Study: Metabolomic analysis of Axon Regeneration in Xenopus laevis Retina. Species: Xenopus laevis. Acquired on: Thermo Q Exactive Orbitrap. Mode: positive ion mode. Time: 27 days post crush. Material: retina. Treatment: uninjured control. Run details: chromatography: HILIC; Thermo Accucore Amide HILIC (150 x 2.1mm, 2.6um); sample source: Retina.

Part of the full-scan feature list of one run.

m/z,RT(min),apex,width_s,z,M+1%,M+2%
270.3146,4.22,9.7e4,26,-,-,-
83.0594,4.23,4.5e5,9,-,-,-
337.2394,4.25,2.2e5,17,-,-,-
313.3203,4.25,1.6e5,18,1,21,-
760.5830,4.27,1.4e6,18,1,50,-
332.3301,4.27,1.0e6,18,1,26,-
256.2991,4.27,9.4e5,19,1,18,-
304.2989,4.27,7.5e5,18,1,24,-
732.5517,4.27,6.8e5,18,1,49,-
298.3095,4.27,6.4e5,17,1,19,-
734.5680,4.27,5.2e5,18,1,44,-
300.3252,4.27,4.6e5,17,1,21,-
834.5984,4.27,3.4e5,17,1,46,-
360.3613,4.27,3.3e5,18,-,-,-
318.2912,4.27,3.2e5,19,-,-,-
806.5672,4.27,2.9e5,17,1,47,-
746.6036,4.27,2.8e5,19,1,45,-
348.2093,4.27,2.5e5,17,1,17,-
296.2090,4.27,2.0e5,4,-,-,-
344.2268,4.27,1.8e5,19,-,-,-
758.5673,4.27,1.8e5,17,1,43,-
160.1328,4.27,1.8e5,25,-,-,-
792.5517,4.27,1.7e5,16,1,43,-
314.3043,4.27,1.7e5,18,-,-,-
576.4089,4.27,1.6e5,18,-,-,-
532.3828,4.27,1.5e5,18,-,-,-
224.1751,4.27,1.4e5,21,-,-,-
228.2680,4.27,1.1e5,15,-,-,-
346.3093,4.27,9.7e4,18,-,-,-
155.0868,4.29,7.0e5,17,-,-,-
117.1134,4.29,5.8e5,17,-,-,-
254.1590,4.29,4.9e5,24,1,13,-
322.2400,4.29,2.0e5,15,-,-,-
212.1518,4.29,1.7e5,16,-,-,-
285.2891,4.29,1.6e5,19,-,-,-
109.0761,4.29,1.5e5,31,-,-,-
788.6146,4.29,1.3e5,18,1,44,-
123.0916,4.29,1.1e5,30,-,-,-
786.5985,4.29,1.0e5,19,1,53,-
296.2091,4.34,1.8e5,9,-,-,-
130.1224,4.34,1.5e5,35,-,-,-
352.1813,4.36,4.2e5,19,-,-,-
368.4239,4.36,2.0e5,17,-,-,-
169.1331,4.36,1.6e5,39,-,-,-
432.2790,4.36,1.3e5,19,-,-,-
762.5871,4.36,1.3e5,17,-,-,-
336.2733,4.36,1.3e5,16,-,-,-
100.0871,4.37,1.3e6,16,1,4,-
115.1230,4.37,3.5e5,21,-,-,-
129.1020,4.39,1.0e6,44,-,-,-
337.1453,4.41,1.3e6,17,1,21,-
168.1258,4.41,6.2e5,17,1,8,32
521.3335,4.41,1.6e5,9,1,28,27
236.1293,4.41,1.2e5,8,-,-,-
358.2060,4.41,1.1e5,21,-,-,-
485.3569,4.43,1.5e5,8,1,25,-
165.0505,4.43,1.4e5,16,-,-,-
254.1397,4.43,9.5e4,9,-,-,-
225.0713,4.44,1.9e5,23,-,-,-
212.9854,4.44,9.4e4,17,-,-,-
90.0917,4.46,4.7e5,29,-,-,-
79.9902,4.46,3.6e5,9,-,-,-
134.0809,4.50,1.5e5,34,-,-,-
243.1823,4.51,1.4e5,4,-,-,-
222.1694,4.53,7.8e5,16,1,13,-
122.0963,4.53,3.2e5,61,1,15,-
178.1069,4.53,2.4e5,30,-,-,-
160.0964,4.53,2.1e5,35,-,-,-
206.1018,4.53,1.8e5,32,-,-,-
164.0913,4.53,1.0e5,72,-,-,-
83.0563,4.56,1.4e5,7,-,-,-
131.0813,4.58,3.5e5,31,-,-,-
181.0279,4.58,3.2e5,27,-,-,-
196.0034,4.60,7.1e5,28,-,-,-
222.0544,4.60,2.4e5,29,-,-,-
237.0297,4.60,2.0e5,20,-,-,-
90.0917,4.63,7.4e5,14,-,-,-
101.0711,4.63,3.8e5,118,-,-,-
69.0453,4.63,2.3e5,13,-,-,-
79.9902,4.65,6.2e5,12,-,-,-
241.0488,4.69,9.1e5,27,-,-,-
97.0763,4.69,7.2e5,23,-,-,-
100.0871,4.69,4.9e5,14,-,-,-
85.0764,4.69,3.9e5,8,-,-,-
157.0968,4.69,3.9e5,27,1,9,-
200.0225,4.69,1.9e5,21,-,-,-
260.0434,4.69,1.7e5,18,-,-,-
256.0243,4.69,1.2e5,19,-,-,-
319.1354,4.69,1.1e5,12,-,-,-
402.2322,4.69,1.0e5,14,-,-,-
197.0003,4.74,3.7e5,7,-,-,-
83.0564,4.74,2.0e5,3,-,-,-
238.0266,4.74,1.9e5,10,-,-,-
84.0578,4.77,4.7e5,6,-,-,-
83.0685,4.79,1.0e5,6,-,-,-
134.1173,4.81,1.3e6,8,1,5,-
79.9902,4.81,9.3e5,9,-,-,-
114.1278,4.81,4.1e5,23,-,-,-
196.2055,4.81,3.7e5,8,-,-,-
182.1899,4.81,3.7e5,14,1,11,-
196.1440,4.81,3.3e5,14,1,14,-
296.2423,4.81,2.9e5,8,-,-,-
130.0973,4.81,2.4e5,12,-,-,-
352.1815,4.81,2.3e5,4,-,-,-
183.1618,4.81,1.9e5,13,-,-,-
302.1953,4.81,1.7e5,13,-,-,-
278.2318,4.81,1.5e5,17,3,84,-
284.2059,4.81,1.2e5,4,-,-,-
216.1953,4.81,1.2e5,4,-,-,-
124.0756,4.81,1.2e5,30,-,-,-
240.1798,4.83,5.4e5,13,-,-,-
116.1070,4.83,3.9e5,62,-,-,-
164.1278,4.83,2.9e5,7,-,-,-
278.0664,4.83,2.6e5,4,2,50,-
120.1019,4.83,2.4e5,18,-,-,-
166.0859,4.83,2.0e5,14,-,-,-
75.0940,4.83,1.9e5,25,-,-,-
200.0225,4.83,1.4e5,10,-,-,-
322.2207,4.83,9.9e4,5,-,-,-
125.0708,4.83,9.7e4,35,-,-,-
195.1222,4.84,2.9e5,24,-,-,-
77.0714,4.84,1.2e5,62,-,-,-
134.0809,4.88,1.4e5,12,-,-,-
132.0805,4.88,1.1e5,36,-,-,-
124.0967,4.90,2.0e5,68,-,-,-
88.0761,4.91,1.3e6,9,-,-,-
132.1017,4.91,3.4e5,8,-,-,-
91.1135,4.91,3.2e5,44,-,-,-
179.1481,4.91,3.1e5,9,-,-,-
137.1184,4.91,2.1e5,8,-,-,-
168.1227,4.91,1.9e5,35,-,-,-
210.1694,4.91,1.9e5,31,-,-,-
144.1016,4.91,1.4e5,18,-,-,-
104.1101,4.91,1.1e5,18,-,-,-
192.1225,4.91,1.1e5,32,-,-,-
90.0917,4.95,7.4e5,20,-,-,-
83.0566,4.97,1.5e5,4,-,-,-
79.9902,4.98,1.2e6,18,-,-,-
86.0969,4.98,5.2e5,4,-,-,-
212.1487,4.98,4.9e5,21,1,9,-
256.2992,4.98,4.2e5,5,-,-,-
69.0453,4.98,3.9e5,18,-,-,-
298.3097,4.98,2.7e5,5,-,-,-
304.2990,4.98,2.6e5,5,-,-,-
352.1815,4.98,1.8e5,5,-,-,-
121.0162,4.98,1.4e5,15,-,-,-
278.5680,4.98,1.0e5,8,-,-,-
301.2841,5.00,3.5e5,5,-,-,-
153.0898,5.00,3.0e5,4,-,-,-
199.0007,5.02,1.4e5,5,-,-,-
273.1666,5.12,7.0e5,4,1,15,-
86.0969,5.12,6.0e5,4,-,-,-
217.1043,5.12,4.9e5,4,-,-,-
337.1456,5.12,4.1e5,4,-,-,-
332.3304,5.12,4.1e5,4,1,25,-
304.2992,5.12,3.1e5,4,-,-,-
300.3255,5.12,1.6e5,4,-,-,-
261.1303,5.12,1.3e5,4,-,-,-
360.3617,5.12,1.2e5,4,1,31,-
273.1664,5.19,1.3e6,3,1,12,-
95.0607,5.19,1.2e6,5,-,-,-
232.1149,5.19,1.1e6,7,1,10,-
217.1041,5.19,8.4e5,3,1,9,-
323.2240,5.19,7.3e5,4,1,8,-
111.0918,5.19,6.3e5,3,1,5,-
166.1070,5.19,6.1e5,7,-,-,-
202.1796,5.19,5.6e5,4,1,11,-
256.2991,5.19,5.3e5,4,1,17,-
332.3301,5.19,4.9e5,3,1,21,-
255.1559,5.19,4.9e5,5,1,15,-
215.1249,5.19,4.3e5,5,1,9,-
196.2055,5.19,4.2e5,4,1,11,-
125.1072,5.19,4.2e5,4,1,7,-
304.2989,5.19,4.1e5,3,1,25,-
313.1976,5.19,3.9e5,4,1,20,-
130.1588,5.19,3.5e5,4,1,7,-
182.1899,5.19,3.2e5,4,1,11,-
298.3096,5.19,3.2e5,3,1,19,-
164.1278,5.19,3.1e5,4,1,5,-
337.1453,5.19,3.0e5,4,1,23,-
157.0968,5.19,2.9e5,3,-,-,-
196.1440,5.19,2.8e5,4,1,11,-
121.9743,5.19,2.6e5,5,-,-,-
134.1173,5.19,2.6e5,4,-,-,-
126.1276,5.19,2.4e5,4,-,-,-
301.2841,5.19,2.3e5,4,1,19,-
114.1278,5.19,2.2e5,4,1,9,-
114.1107,5.19,2.1e5,4,-,-,-
261.1301,5.19,1.9e5,4,1,10,-
139.1227,5.19,1.9e5,4,1,14,-
318.2913,5.19,1.8e5,3,1,20,39
278.0663,5.19,1.8e5,5,2,29,-
300.3252,5.19,1.8e5,4,1,18,-
141.1383,5.19,1.8e5,4,-,-,-
158.1536,5.19,1.7e5,4,-,-,-
90.9769,5.19,1.7e5,4,-,-,-
329.3152,5.19,1.7e5,4,1,18,-
216.9222,5.19,1.5e5,6,-,-,-
141.1019,5.19,1.5e5,4,-,-,-
130.0973,5.19,1.5e5,4,-,-,-
168.1127,5.19,1.4e5,4,-,-,-
331.2081,5.19,1.3e5,4,1,15,-
119.1260,5.19,1.3e5,4,-,-,-
144.1016,5.19,1.2e5,4,-,-,-
352.1814,5.19,1.2e5,4,-,-,-
305.1561,5.19,1.2e5,4,-,-,-
129.1384,5.19,1.1e5,4,-,-,-
360.3613,5.19,1.1e5,4,-,-,-
131.0813,5.19,1.0e5,4,-,-,-
233.0779,5.19,1.0e5,4,-,-,-
192.1225,5.19,1.0e5,4,-,-,-
296.2423,5.19,9.8e4,4,-,-,-
230.9377,5.19,9.7e4,6,-,-,-
127.1228,5.19,9.3e4,4,-,-,-
87.0921,5.21,1.1e6,4,1,6,-
115.1230,5.21,4.6e5,4,-,-,-
121.0162,5.21,3.4e5,4,-,-,-
100.0872,5.21,3.0e5,3,-,-,-
97.0763,5.21,2.9e5,4,-,-,-
146.0685,5.21,1.8e5,4,-,-,-
129.1021,5.21,1.4e5,4,-,-,-
106.0395,5.21,1.3e5,4,-,-,-
179.1481,5.21,9.7e4,5,-,-,-
79.9902,5.30,3.0e5,5,-,-,-
158.9637,5.30,2.6e5,9,-,-,-
90.9770,5.30,2.3e5,5,-,-,-
144.9818,5.32,1.4e6,7,-,-,-
226.9509,5.32,6.5e5,12,-,-,-
87.0921,5.32,5.5e5,4,-,-,-
81.0452,5.32,5.3e5,5,-,-,-
172.9794,5.32,2.5e5,17,1,5,-
115.1230,5.32,2.3e5,4,-,-,-
121.0162,5.32,1.9e5,4,-,-,-
214.0057,5.32,1.5e5,4,-,-,-
102.0916,5.32,1.3e5,4,-,-,-
173.0294,5.32,1.1e5,4,-,-,-
146.0685,5.32,1.1e5,4,-,-,-
118.0863,5.32,1.1e5,4,-,-,-
173.0781,5.32,1.1e5,4,-,-,-
100.0872,5.32,1.0e5,4,-,-,-
82.0530,5.32,9.3e4,5,-,-,-
217.1041,5.42,1.8e5,4,-,-,-
232.1151,5.49,1.3e6,4,1,9,1
284.3305,5.49,1.3e6,4,-,-,-
226.9510,5.49,1.1e6,3,1,3,1
132.0030,5.49,1.0e6,6,1,3,-
113.1074,5.49,9.8e5,4,1,7,-
166.1071,5.49,8.2e5,3,1,6,3
158.9638,5.49,5.9e5,4,1,2,-
240.9665,5.49,5.4e5,4,1,3,-
210.1332,5.49,4.9e5,4,1,7,-
90.9770,5.49,4.5e5,5,-,-,-
172.9794,5.49,4.3e5,4,1,3,-
217.1042,5.49,4.2e5,4,1,8,-
215.1250,5.49,4.2e5,4,1,9,-
255.1561,5.49,4.2e5,4,1,12,-
204.2260,5.49,4.0e5,4,1,5,-
118.1227,5.49,3.1e5,4,1,8,-
265.1442,5.49,2.9e5,4,1,8,48
308.9538,5.49,2.6e5,4,1,5,-
323.2242,5.49,2.6e5,4,1,9,-
146.0186,5.49,2.5e5,6,1,5,-
106.0864,5.49,2.1e5,8,-,-,-
294.9383,5.49,2.1e5,4,1,5,-
199.9902,5.49,2.1e5,5,1,6,-
196.2056,5.49,1.7e5,4,1,16,-
111.0918,5.49,1.6e5,4,1,7,-
376.9411,5.49,1.6e5,4,1,7,-
123.0790,5.49,1.6e5,7,-,-,-
122.0811,5.49,1.5e5,5,-,-,-
188.0890,5.49,1.5e5,4,1,6,-
179.0349,5.49,1.3e5,4,-,-,-
196.1441,5.49,1.3e5,4,1,12,-
118.0863,5.49,1.3e5,4,-,-,-
173.0782,5.49,1.2e5,4,-,-,-
256.2992,5.49,1.2e5,4,1,19,-
222.1695,5.49,1.1e5,4,-,-,-
322.9694,5.49,1.1e5,4,1,6,-
164.1279,5.49,1.1e5,4,1,9,-
125.1073,5.49,1.0e5,7,1,8,-
362.9254,5.49,1.0e5,4,1,5,-
182.0856,5.49,9.6e4,6,-,-,-
129.1386,5.49,9.6e4,4,-,-,-
74.0969,5.63,1.4e6,5,-,-,-
203.2226,5.65,1.2e6,6,1,11,-
232.1150,5.65,7.3e5,10,1,8,-
132.0030,5.65,5.6e5,7,-,-,-
158.9638,5.65,3.9e5,5,1,2,-
90.9770,5.65,3.5e5,6,-,-,-
102.1280,5.65,3.0e5,4,1,5,-
106.0865,5.65,2.2e5,6,-,-,-
265.1441,5.65,1.6e5,6,1,12,43
100.1124,5.65,1.4e5,4,1,7,-
81.0452,5.65,1.2e5,7,-,-,-
113.1074,5.66,6.2e5,7,1,7,-
217.1042,5.66,2.6e5,15,-,-,-
255.1560,5.66,2.3e5,12,1,12,-
215.1249,5.66,2.2e5,12,1,11,-
179.0349,5.66,1.4e5,7,1,4,40
111.0918,5.66,1.4e5,14,-,-,-
95.0607,5.66,1.1e5,6,-,-,-
284.3304,5.68,9.7e5,19,1,21,2
79.9902,5.68,5.8e5,5,1,2,-
273.1665,5.68,4.0e5,15,1,13,-
106.0459,5.68,3.9e5,7,1,1,-
87.0921,5.68,1.2e5,4,-,-,-
313.1976,5.70,2.1e5,18,1,18,-
90.9770,5.75,9.3e4,5,-,-,-
104.1072,5.77,1.3e6,6,-,-,-
158.9637,5.77,1.5e5,6,-,-,-
74.0969,5.89,1.5e6,4,-,-,-
79.9902,5.89,1.5e5,4,-,-,-
83.0608,5.89,1.4e5,3,-,-,-
105.0425,5.98,1.2e6,6,-,-,-
203.2226,6.00,9.4e4,5,1,11,-
232.1150,6.01,3.1e5,5,1,9,1
74.0970,6.01,3.1e5,9,-,-,-
104.1072,6.15,7.4e5,4,1,5,-
74.0970,6.15,3.9e5,4,1,4,-
232.1149,6.15,2.8e5,4,1,8,1
113.1074,6.15,2.1e5,17,-,-,-
74.0970,6.22,2.4e5,6,1,10,-
105.0425,6.26,1.3e6,7,1,4,-
104.1072,6.26,5.5e5,5,-,-,-
74.0970,6.26,4.8e5,5,1,5,-
83.0608,6.26,1.2e5,3,-,-,-
232.1149,6.43,1.9e5,4,1,8,-
144.9818,6.43,1.3e5,9,-,-,-
105.0425,6.45,4.9e5,6,-,-,-
104.1072,6.45,1.7e5,5,-,-,-
284.3303,6.57,9.8e5,4,1,20,2
144.9818,6.57,3.0e5,3,1,4,45
273.1664,6.57,1.9e5,9,1,12,-
313.1975,6.57,1.4e5,28,1,16,1
256.2991,6.57,1.0e5,4,-,-,-
74.0969,6.62,7.2e5,7,1,5,-
104.1071,6.62,3.2e5,4,1,4,-
74.0969,6.64,4.7e5,4,1,7,-
232.1149,6.64,1.8e5,4,1,8,1
146.9800,6.64,1.1e5,3,-,-,-
217.1041,6.64,1.0e5,8,-,-,-
74.0970,6.68,4.8e5,12,-,-,-
104.1072,6.83,2.0e5,5,-,-,-
284.3303,6.92,7.3e5,5,1,22,2
83.0608,6.92,2.7e5,5,1,4,-
102.0916,6.92,2.1e5,4,1,4,-
86.0969,6.92,1.8e5,4,1,5,-
273.1664,6.92,1.4e5,4,1,13,-
79.9902,6.92,1.4e5,4,-,-,-
111.0918,6.92,1.4e5,3,1,6,-
217.1042,6.92,9.6e4,4,1,9,-
105.0425,6.94,7.0e5,10,1,15,-
232.1149,6.94,1.0e5,6,1,11,-
284.3303,7.04,3.2e5,3,1,21,2
105.0425,7.04,2.1e5,15,-,-,-
284.3303,7.13,3.7e5,4,1,20,2
74.0970,7.15,2.9e5,4,1,5,-
104.1072,7.15,2.8e5,4,1,6,-
102.0916,7.23,1.0e5,7,1,6,-
284.3303,7.29,6.0e5,4,1,20,-
104.1072,7.29,3.4e5,4,-,-,-
113.1074,7.29,2.8e5,5,1,6,-
273.1664,7.29,1.1e5,6,-,-,-
284.3303,7.37,8.0e5,4,1,21,2
83.0608,7.37,2.0e5,5,1,4,-
102.0916,7.37,2.0e5,5,1,5,-
273.1664,7.37,1.6e5,5,1,12,-
86.0968,7.37,1.4e5,5,1,4,-
79.9902,7.37,1.4e5,5,1,2,9
111.0918,7.37,1.1e5,5,1,8,-
255.1559,7.37,9.6e4,4,1,11,-
232.1149,7.39,1.0e5,4,1,9,-
74.0969,7.44,1.4e5,4,-,-,-
113.1074,7.48,3.9e5,4,1,7,-
102.0916,7.48,1.4e5,4,-,-,-
83.0608,7.48,1.0e5,4,-,-,-
79.9902,7.55,1.0e5,5,-,-,-
284.3304,7.57,4.8e5,4,1,20,2
273.1665,7.57,1.0e5,4,1,14,-
74.0970,7.58,9.5e5,4,-,-,-
105.0425,7.62,2.2e5,5,-,-,-
284.3304,7.71,6.0e5,4,1,19,2
113.1074,7.71,3.5e5,4,1,7,-
273.1664,7.71,1.2e5,4,1,13,-
104.1072,7.71,1.0e5,4,-,-,-
105.0425,7.72,1.3e5,8,-,-,-
74.0970,7.76,1.4e5,5,-,-,-
113.1074,7.85,1.3e5,4,-,-,-
284.3304,7.88,4.6e5,6,1,19,2
273.1665,7.88,1.0e5,7,-,-,-
83.0609,7.95,1.3e5,3,-,-,-
102.0916,7.95,1.2e5,4,1,7,-
105.0425,8.02,8.1e5,4,-,-,-
74.0970,8.02,6.9e5,4,-,-,-
83.0608,8.02,1.2e5,4,-,-,-
284.3304,8.09,6.1e5,5,1,21,2
102.0916,8.09,1.9e5,4,1,6,-
273.1664,8.09,1.3e5,5,1,14,-
79.9902,8.09,1.0e5,4,-,-,-
111.0918,8.09,1.0e5,4,1,7,-
